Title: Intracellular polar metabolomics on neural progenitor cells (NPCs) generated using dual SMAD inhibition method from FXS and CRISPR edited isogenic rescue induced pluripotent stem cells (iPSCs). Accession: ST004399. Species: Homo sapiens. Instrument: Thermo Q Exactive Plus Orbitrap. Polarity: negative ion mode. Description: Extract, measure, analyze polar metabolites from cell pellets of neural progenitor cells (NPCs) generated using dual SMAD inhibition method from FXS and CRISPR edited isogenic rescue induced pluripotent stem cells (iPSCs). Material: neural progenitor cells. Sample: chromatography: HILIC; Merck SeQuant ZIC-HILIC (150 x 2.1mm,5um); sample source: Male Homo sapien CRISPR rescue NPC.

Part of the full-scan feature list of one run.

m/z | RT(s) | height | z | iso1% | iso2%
104.034 | 516 | 4.1e6 | - | - | -
152.001 | 516 | 2.2e6 | - | - | -
95.979 | 516 | 2.0e6 | - | - | -
96.976 | 516 | 1.2e6 | - | - | -
130.050 | 518 | 8.3e6 | - | - | -
74.023 | 518 | 6.0e6 | 1 | 2 | -
156.029 | 518 | 1.2e6 | - | - | -
146.045 | 519 | 1.7e8 | 1 | 6 | 1
94.979 | 519 | 3.8e7 | - | - | -
102.055 | 519 | 2.1e7 | 1 | 5 | -
76.969 | 519 | 9.2e6 | - | - | -
107.035 | 519 | 3.3e6 | - | - | -
114.018 | 519 | 2.6e6 | - | - | -
147.042 | 519 | 7.9e5 | - | - | -
128.034 | 521 | 4.8e7 | 1 | 6 | -
214.048 | 521 | 1.1e6 | - | - | -
168.027 | 521 | 8.3e5 | - | - | -
174.040 | 522 | 1.6e8 | 1 | 7 | 1
130.050 | 522 | 1.1e7 | 1 | 7 | -
146.040 | 522 | 1.4e6 | - | - | -
114.018 | 524 | 3.5e6 | 1 | 5 | -
124.039 | 524 | 8.9e5 | - | - | -
109.039 | 525 | 2.0e6 | - | - | -
117.018 | 525 | 2.0e6 | - | - | -
83.024 | 525 | 1.6e6 | - | - | -
91.029 | 525 | 7.9e5 | - | - | -
88.039 | 526 | 7.4e6 | - | - | -
78.958 | 526 | 6.6e6 | - | - | -
96.968 | 528 | 1.1e7 | - | - | -
182.058 | 528 | 6.7e6 | 1 | 5 | -
244.059 | 528 | 3.5e6 | 1 | 7 | -
115.002 | 528 | 2.3e6 | - | - | -
122.984 | 528 | 1.1e6 | - | - | -
95.960 | 528 | 8.1e5 | - | - | -
168.042 | 528 | 8.0e5 | - | - | -
132.029 | 532 | 6.2e7 | 1 | 5 | -
88.039 | 532 | 9.3e6 | 1 | 4 | -
76.969 | 532 | 4.4e6 | - | - | -
115.002 | 532 | 2.7e6 | 1 | 6 | -
133.051 | 532 | 8.0e5 | - | - | -
88.039 | 536 | 7.1e6 | - | - | -
94.979 | 538 | 1.9e7 | - | - | -
154.946 | 538 | 2.4e6 | - | - | -
117.018 | 538 | 2.0e6 | - | - | -
172.957 | 539 | 5.7e6 | - | - | -
76.969 | 539 | 5.0e6 | - | - | -
95.979 | 539 | 1.1e6 | - | - | -
232.924 | 539 | 1.1e6 | - | - | -
129.018 | 541 | 2.8e6 | - | - | -
106.040 | 542 | 7.1e6 | - | - | -
161.045 | 542 | 5.9e6 | - | - | -
107.035 | 542 | 4.7e6 | 1 | 4 | -
175.024 | 542 | 2.2e6 | 1 | 7 | -
132.056 | 542 | 1.8e6 | 1 | 7 | -
83.024 | 542 | 1.4e6 | - | - | -
91.029 | 542 | 8.3e5 | - | - | -
426.022 | 542 | 1.5e6 | 1 | 12 | 13
87.007 | 543 | 2.8e6 | 1 | 3 | 7
113.023 | 543 | 1.3e6 | - | - | -
112.039 | 543 | 1.2e6 | - | - | -
85.028 | 543 | 8.6e5 | - | - | -
147.029 | 545 | 1.1e7 | 1 | 5 | 1
129.018 | 545 | 3.6e6 | 1 | 5 | -
117.018 | 545 | 3.3e6 | - | - | -
606.075 | 546 | 2.3e7 | 1 | 20 | 5
168.990 | 546 | 2.8e6 | - | - | -
125.023 | 546 | 2.4e6 | - | - | -
302.534 | 546 | 1.1e6 | 2 | 22 | -
109.039 | 548 | 1.9e6 | 1 | 7 | -
174.946 | 548 | 1.1e6 | - | - | -
148.051 | 548 | 9.4e5 | - | - | -
91.029 | 548 | 8.6e5 | - | - | -
246.968 | 548 | 3.2e6 | 1 | 2 | -
613.140 | 548 | 1.5e6 | 1 | 22 | 5
324.945 | 549 | 2.0e6 | - | - | -
202.071 | 549 | 1.9e6 | 1 | 9 | -
191.019 | 551 | 1.8e6 | 1 | 8 | -
113.023 | 551 | 1.1e6 | - | - | -
145.013 | 552 | 1.6e7 | - | - | -
134.046 | 552 | 1.1e7 | - | - | -
101.023 | 552 | 1.0e7 | - | - | -
173.008 | 553 | 9.0e5 | 1 | 7 | -
111.007 | 553 | 8.0e5 | - | - | -
76.969 | 555 | 4.9e6 | - | - | -
134.046 | 556 | 1.1e7 | - | - | -
145.013 | 558 | 2.7e7 | 1 | 6 | 1
101.023 | 559 | 1.7e7 | 1 | 4 | 1
106.040 | 559 | 5.9e6 | - | - | -
157.051 | 559 | 8.2e5 | - | - | -
94.979 | 561 | 1.8e7 | - | - | -
161.045 | 561 | 6.2e6 | - | - | -
118.040 | 561 | 1.0e6 | - | - | -
121.051 | 561 | 1.0e6 | - | - | -
124.039 | 561 | 9.7e5 | 1 | 9 | -
217.989 | 561 | 9.4e5 | - | - | -
133.051 | 561 | 8.0e5 | - | - | -
96.968 | 562 | 4.7e6 | - | - | -
606.075 | 564 | 2.3e6 | 1 | 20 | -
229.011 | 564 | 1.7e6 | 1 | 6 | -
140.011 | 565 | 2.4e7 | 1 | 2 | 1
125.023 | 565 | 2.5e6 | - | - | -
122.035 | 565 | 9.0e5 | - | - | -
107.035 | 566 | 4.7e6 | - | - | -
96.968 | 568 | 1.2e8 | - | - | -
78.958 | 568 | 5.5e7 | - | - | -
106.040 | 569 | 9.8e6 | 1 | 6 | 3
158.924 | 569 | 3.6e6 | - | - | -
237.988 | 569 | 3.5e6 | 1 | 2 | 2
145.051 | 569 | 2.4e6 | - | - | -
148.051 | 569 | 1.0e6 | - | - | -
92.024 | 569 | 9.5e5 | - | - | -
121.040 | 569 | 9.4e5 | - | - | -
174.946 | 571 | 3.0e6 | - | - | -
134.016 | 571 | 2.0e6 | - | - | -
176.935 | 572 | 4.4e7 | 1 | 0 | 2
125.023 | 572 | 2.7e6 | - | - | -
131.034 | 572 | 1.6e6 | - | - | -
71.012 | 572 | 9.4e5 | - | - | -
80.962 | 572 | 8.6e5 | - | - | -
96.968 | 574 | 1.5e8 | 1 | 0 | -
78.958 | 574 | 8.7e7 | - | - | -
194.946 | 574 | 4.8e7 | 1 | 0 | 2
414.846 | 574 | 5.3e6 | 1 | 5 | 2
292.924 | 574 | 3.3e6 | - | - | -
334.880 | 574 | 2.3e6 | 1 | 5 | 3
512.823 | 574 | 1.6e6 | 1 | 7 | 6
134.046 | 575 | 1.3e7 | - | - | -
134.016 | 575 | 4.6e6 | - | - | -
117.018 | 575 | 1.6e6 | - | - | -
135.944 | 575 | 1.5e6 | - | - | -
133.013 | 578 | 1.0e8 | - | - | -
115.002 | 578 | 1.4e7 | 1 | 5 | 1
71.012 | 578 | 1.3e6 | - | - | -
135.017 | 578 | 1.1e6 | - | - | -
161.045 | 579 | 9.1e6 | - | - | -
109.039 | 579 | 3.6e6 | - | - | -
145.051 | 579 | 3.4e6 | - | - | -
83.024 | 579 | 2.6e6 | - | - | -
113.023 | 579 | 2.0e6 | - | - | -
122.035 | 579 | 1.7e6 | - | - | -
101.023 | 579 | 1.7e6 | - | - | -
148.051 | 579 | 1.6e6 | - | - | -
92.024 | 579 | 1.5e6 | - | - | -
157.051 | 579 | 1.3e6 | - | - | -
136.050 | 579 | 1.3e6 | - | - | -
82.028 | 579 | 1.3e6 | - | - | -
121.040 | 579 | 1.3e6 | - | - | -
118.040 | 579 | 1.1e6 | - | - | -
107.024 | 579 | 8.8e5 | - | - | -
90.008 | 579 | 8.8e5 | - | - | -
75.007 | 579 | 8.7e5 | - | - | -
175.062 | 579 | 8.6e5 | - | - | -
147.067 | 579 | 8.2e5 | - | - | -
93.008 | 579 | 7.9e5 | - | - | -
96.968 | 581 | 1.1e8 | - | - | -
179.055 | 581 | 7.2e6 | 1 | 7 | -
78.958 | 582 | 4.9e7 | - | - | -
168.990 | 582 | 1.4e6 | - | - | -
121.051 | 582 | 1.3e6 | - | - | -
106.040 | 584 | 1.5e7 | 1 | 6 | -
132.056 | 584 | 3.3e6 | 1 | 9 | -
118.040 | 584 | 1.4e6 | - | - | -
460.053 | 584 | 1.4e6 | 1 | 15 | 13
134.035 | 584 | 1.4e6 | - | - | -
133.051 | 584 | 1.3e6 | - | - | -
124.039 | 584 | 1.3e6 | 1 | 8 | -
130.040 | 584 | 1.2e6 | - | - | -
163.061 | 584 | 1.2e6 | - | - | -
120.055 | 584 | 1.1e6 | - | - | -
159.067 | 584 | 9.8e5 | - | - | -
105.045 | 584 | 9.7e5 | - | - | -
186.078 | 584 | 8.3e5 | - | - | -
150.066 | 584 | 8.2e5 | - | - | -
124.050 | 584 | 7.9e5 | - | - | -
480.982 | 585 | 1.6e6 | 1 | 12 | 4
137.939 | 585 | 7.9e5 | - | - | -
445.053 | 585 | 2.2e6 | 1 | 12 | 3
78.958 | 589 | 2.1e7 | - | - | -
134.046 | 591 | 1.3e7 | - | - | -
113.023 | 591 | 1.8e6 | - | - | -
149.008 | 591 | 1.1e6 | - | - | -
135.029 | 592 | 3.7e6 | 1 | 5 | -
236.902 | 592 | 2.1e6 | - | - | -
254.913 | 592 | 3.3e6 | - | - | -
314.880 | 592 | 1.6e6 | - | - | -
113.023 | 595 | 1.7e6 | - | - | -
565.048 | 597 | 2.8e7 | 1 | 17 | 5
106.040 | 598 | 9.7e6 | - | - | -
161.045 | 598 | 8.1e6 | - | - | -
91.029 | 598 | 1.3e6 | - | - | -
101.023 | 598 | 1.3e6 | - | - | -
133.051 | 598 | 1.0e6 | - | - | -
125.023 | 599 | 2.9e6 | - | - | -
263.475 | 600 | 2.9e6 | 2 | 23 | -
625.935 | 600 | 1.2e6 | 1 | 25 | 16
505.988 | 601 | 2.3e7 | 1 | 12 | 3
527.958 | 601 | 9.7e6 | 1 | 25 | 14
78.958 | 601 | 9.5e6 | - | - | -
426.023 | 601 | 1.1e6 | 1 | 11 | 3
364.082 | 602 | 1.8e7 | 1 | 13 | 4
402.995 | 602 | 2.1e6 | - | - | -
545.969 | 602 | 1.8e6 | 1 | 26 | -
132.029 | 602 | 1.4e6 | - | - | -
272.089 | 602 | 1.1e6 | 1 | 11 | -
117.018 | 605 | 2.0e6 | - | - | -
134.046 | 606 | 2.2e7 | - | - | -
175.035 | 606 | 2.2e6 | 1 | 5 | -
113.023 | 606 | 1.7e6 | - | - | -
179.019 | 606 | 8.6e5 | - | - | -
161.045 | 608 | 7.1e6 | - | - | -
132.029 | 608 | 2.4e6 | 1 | 4 | -
174.946 | 609 | 3.0e6 | - | - | -
109.039 | 609 | 2.5e6 | - | - | -
83.024 | 609 | 1.6e6 | - | - | -
91.029 | 609 | 1.0e6 | - | - | -
82.028 | 609 | 9.1e5 | - | - | -
163.061 | 609 | 8.7e5 | - | - | -
106.040 | 611 | 9.2e6 | 1 | 5 | 3
107.035 | 611 | 6.8e6 | 1 | 4 | -
132.056 | 611 | 2.6e6 | 1 | 7 | -
145.051 | 611 | 2.5e6 | - | - | -
121.051 | 611 | 1.4e6 | - | - | -
122.035 | 611 | 1.3e6 | - | - | -
118.040 | 611 | 1.2e6 | - | - | -
148.051 | 611 | 1.2e6 | - | - | -
157.051 | 611 | 1.0e6 | - | - | -
136.050 | 611 | 9.6e5 | - | - | -
92.024 | 611 | 9.4e5 | - | - | -
134.035 | 611 | 9.3e5 | - | - | -
133.051 | 611 | 9.1e5 | - | - | -
120.055 | 611 | 9.0e5 | - | - | -
171.067 | 611 | 8.8e5 | - | - | -
130.040 | 611 | 8.8e5 | - | - | -
159.067 | 611 | 8.2e5 | - | - | -
135.944 | 612 | 1.7e6 | - | - | -
401.060 | 612 | 2.6e6 | 1 | 13 | 4
443.017 | 612 | 2.2e6 | 1 | 15 | 4
461.027 | 612 | 1.3e6 | 1 | 16 | 4
161.045 | 614 | 6.9e6 | - | - | -
125.023 | 614 | 2.8e6 | - | - | -
303.083 | 614 | 1.9e7 | 1 | 13 | 2
285.073 | 614 | 9.2e6 | 1 | 11 | 2
184.985 | 615 | 6.3e6 | 1 | 3 | 1
489.077 | 615 | 3.0e6 | 1 | 16 | 4
226.941 | 615 | 1.7e6 | - | - | -
113.023 | 618 | 1.5e6 | - | - | -
174.946 | 619 | 4.2e6 | - | - | -
118.997 | 619 | 1.1e6 | - | - | -
94.979 | 621 | 1.3e7 | - | - | -
149.008 | 621 | 6.4e6 | 1 | 4 | -
137.939 | 624 | 8.8e5 | - | - | -
271.057 | 624 | 1.2e6 | 1 | 11 | 4
289.068 | 625 | 2.2e6 | 1 | 11 | 3
135.944 | 625 | 2.1e6 | - | - | -
94.979 | 627 | 1.4e7 | - | - | -
234.913 | 627 | 3.9e6 | - | - | -
252.924 | 627 | 3.4e6 | - | - | -
330.902 | 627 | 1.1e6 | 1 | 16 | 11
174.946 | 628 | 5.4e6 | - | - | -
312.891 | 628 | 2.5e6 | - | - | -
125.023 | 628 | 2.5e6 | - | - | -
113.023 | 628 | 1.5e6 | - | - | -
168.980 | 629 | 1.8e6 | - | - | -
161.045 | 631 | 6.8e6 | - | - | -
195.007 | 631 | 9.3e5 | - | - | -
94.979 | 634 | 1.6e7 | - | - | -
236.023 | 635 | 1.1e6 | - | - | -
254.991 | 636 | 1.1e7 | 1 | 7 | 2
332.969 | 636 | 2.4e6 | 1 | 7 | 3
410.946 | 636 | 9.5e5 | 1 | 13 | 4
78.958 | 638 | 6.2e6 | - | - | -
166.974 | 638 | 3.1e6 | 1 | 4 | -
172.957 | 638 | 2.5e6 | - | - | -
244.952 | 638 | 2.0e6 | 1 | 2 | 5
113.023 | 638 | 1.4e6 | - | - | -
124.039 | 638 | 1.0e6 | - | - | -
154.946 | 638 | 9.8e5 | - | - | -
322.930 | 638 | 9.4e5 | 1 | 12 | 6
95.979 | 638 | 8.7e5 | - | - | -
106.040 | 640 | 6.2e6 | - | - | -
107.035 | 640 | 4.6e6 | - | - | -
208.934 | 641 | 1.2e6 | - | - | -
88.987 | 642 | 2.4e6 | 1 | 2 | -
94.979 | 644 | 1.8e7 | - | - | -
117.018 | 644 | 1.4e6 | - | - | -
161.045 | 645 | 7.0e6 | - | - | -
611.145 | 645 | 3.2e6 | 1 | 26 | 10
261.073 | 647 | 1.8e6 | 1 | 11 | 3
247.057 | 647 | 2.9e6 | 1 | 8 | -
229.046 | 647 | 1.5e6 | 1 | 10 | 8
94.979 | 648 | 1.9e7 | - | - | -
96.959 | 648 | 1.9e7 | - | - | -
174.937 | 648 | 1.7e6 | - | - | -
95.979 | 648 | 1.0e6 | - | - | -
109.039 | 650 | 1.7e6 | 1 | 6 | -
98.955 | 650 | 1.2e6 | - | - | -
87.007 | 650 | 9.4e5 | - | - | -
91.029 | 650 | 9.4e5 | - | - | -
348.903 | 650 | 8.7e5 | 1 | 15 | 12
252.915 | 650 | 1.3e6 | - | - | -
76.969 | 651 | 4.7e6 | - | - | -
174.936 | 651 | 2.7e6 | - | - | -
113.023 | 653 | 1.3e6 | - | - | -
107.035 | 654 | 3.7e6 | - | - | -
125.023 | 654 | 2.4e6 | - | - | -
85.028 | 657 | 2.0e6 | - | - | -
134.046 | 658 | 1.3e7 | - | - | -
372.971 | 658 | 1.2e6 | 1 | 15 | 6
191.019 | 660 | 9.6e7 | 1 | 7 | 1
111.007 | 660 | 1.3e7 | 1 | 6 | -
173.008 | 660 | 4.9e6 | 1 | 6 | -
129.018 | 660 | 3.6e6 | 1 | 6 | -
78.958 | 660 | 1.7e6 | - | - | -
113.023 | 660 | 1.3e6 | 1 | 8 | -
251.962 | 660 | 1.1e6 | 2 | 20 | -
294.993 | 660 | 9.4e5 | 1 | 7 | 4
482.962 | 661 | 6.5e6 | 1 | 10 | 3
504.931 | 661 | 2.9e6 | 1 | 24 | 14
87.007 | 661 | 1.6e6 | - | - | -
109.039 | 663 | 1.4e6 | - | - | -
124.039 | 664 | 9.2e5 | - | - | -
95.979 | 664 | 8.9e5 | - | - | -
125.023 | 665 | 2.8e6 | - | - | -
113.023 | 665 | 1.3e6 | - | - | -
338.989 | 667 | 3.5e6 | 1 | 7 | -
94.979 | 668 | 1.7e7 | - | - | -
175.024 | 668 | 2.0e6 | 1 | 7 | -
96.959 | 670 | 8.9e5 | - | - | -
113.023 | 671 | 1.4e6 | - | - | -
95.979 | 674 | 9.5e5 | - | - | -
134.046 | 676 | 1.3e7 | - | - | -
174.946 | 676 | 2.2e6 | - | - | -
234.913 | 676 | 1.7e6 | - | - | -
78.958 | 676 | 1.6e6 | - | - | -
252.924 | 676 | 1.4e6 | - | - | -
312.891 | 676 | 1.1e6 | - | - | -
286.068 | 679 | 8.0e5 | 1 | 10 | 2
94.979 | 680 | 1.7e7 | - | - | -
304.079 | 680 | 2.2e6 | 1 | 11 | -
481.978 | 680 | 1.5e6 | 1 | 10 | -
76.969 | 684 | 4.7e6 | - | - | -
154.946 | 684 | 1.9e6 | - | - | -
117.018 | 687 | 2.2e6 | - | - | -
94.979 | 690 | 2.0e7 | - | - | -
133.013 | 691 | 2.9e6 | - | - | -
422.088 | 692 | 1.5e6 | 1 | 15 | 3
172.957 | 693 | 8.3e6 | - | - | -
76.969 | 694 | 4.8e6 | - | - | -
94.979 | 699 | 1.9e7 | - | - | -
172.957 | 699 | 9.9e6 | - | - | -
311.169 | 710 | 8.1e5 | - | - | -
579.028 | 710 | 3.1e6 | 1 | 17 | 5
135.944 | 712 | 2.2e6 | - | - | -
137.939 | 713 | 9.0e5 | - | - | -
406.903 | 716 | 2.7e6 | 1 | 21 | -
484.880 | 719 | 1.1e6 | 1 | 26 | -
543.953 | 719 | 7.8e5 | 1 | 27 | 16
521.984 | 719 | 1.3e6 | 1 | 11 | 3
94.979 | 723 | 1.9e7 | - | - | -
76.969 | 728 | 4.8e6 | - | - | -
76.969 | 732 | 4.7e6 | - | - | -
94.979 | 736 | 2.0e7 | - | - | -
172.957 | 736 | 1.3e7 | - | - | -
154.946 | 736 | 5.1e6 | - | - | -
232.924 | 736 | 2.6e6 | - | - | -
173.957 | 736 | 1.3e6 | 1 | 14 | 4
310.902 | 736 | 8.8e5 | - | - | -
174.954 | 736 | 8.6e5 | - | - | -
292.892 | 737 | 1.2e6 | - | - | -
284.042 | 749 | 1.1e6 | - | - | -
320.062 | 751 | 7.0e7 | 1 | 12 | 2
302.052 | 751 | 4.4e7 | 1 | 12 | 2
240.051 | 751 | 1.2e7 | 1 | 11 | 1
110.024 | 751 | 3.7e6 | 1 | 6 | -
216.051 | 751 | 1.4e6 | 1 | 9 | -
380.029 | 751 | 8.3e5 | - | - | -
145.097 | 751 | 8.0e5 | 1 | 8 | -
172.957 | 758 | 6.6e6 | - | - | -
94.979 | 759 | 2.1e7 | - | - | -
76.969 | 762 | 5.4e6 | - | - | -
94.979 | 767 | 2.1e7 | - | - | -
172.957 | 771 | 1.6e7 | - | - | -
292.892 | 772 | 1.4e6 | - | - | -
94.979 | 774 | 2.1e7 | - | - | -
76.969 | 775 | 5.1e6 | - | - | -
154.946 | 777 | 6.3e6 | - | - | -
94.979 | 778 | 2.1e7 | - | - | -
173.103 | 778 | 3.0e6 | 1 | 7 | -
131.081 | 778 | 8.1e5 | - | - | -
232.924 | 781 | 3.3e6 | - | - | -
172.957 | 783 | 1.6e7 | - | - | -
76.969 | 783 | 5.2e6 | - | - | -
174.954 | 783 | 1.1e6 | - | - | -
173.957 | 784 | 1.7e6 | 1 | 15 | 5
94.979 | 794 | 2.0e7 | - | - | -
194.905 | 797 | 2.4e6 | - | - | -
116.927 | 797 | 1.6e6 | - | - | -
76.969 | 801 | 4.8e6 | - | - | -
94.979 | 807 | 2.0e7 | - | - | -
172.957 | 810 | 1.4e7 | - | - | -
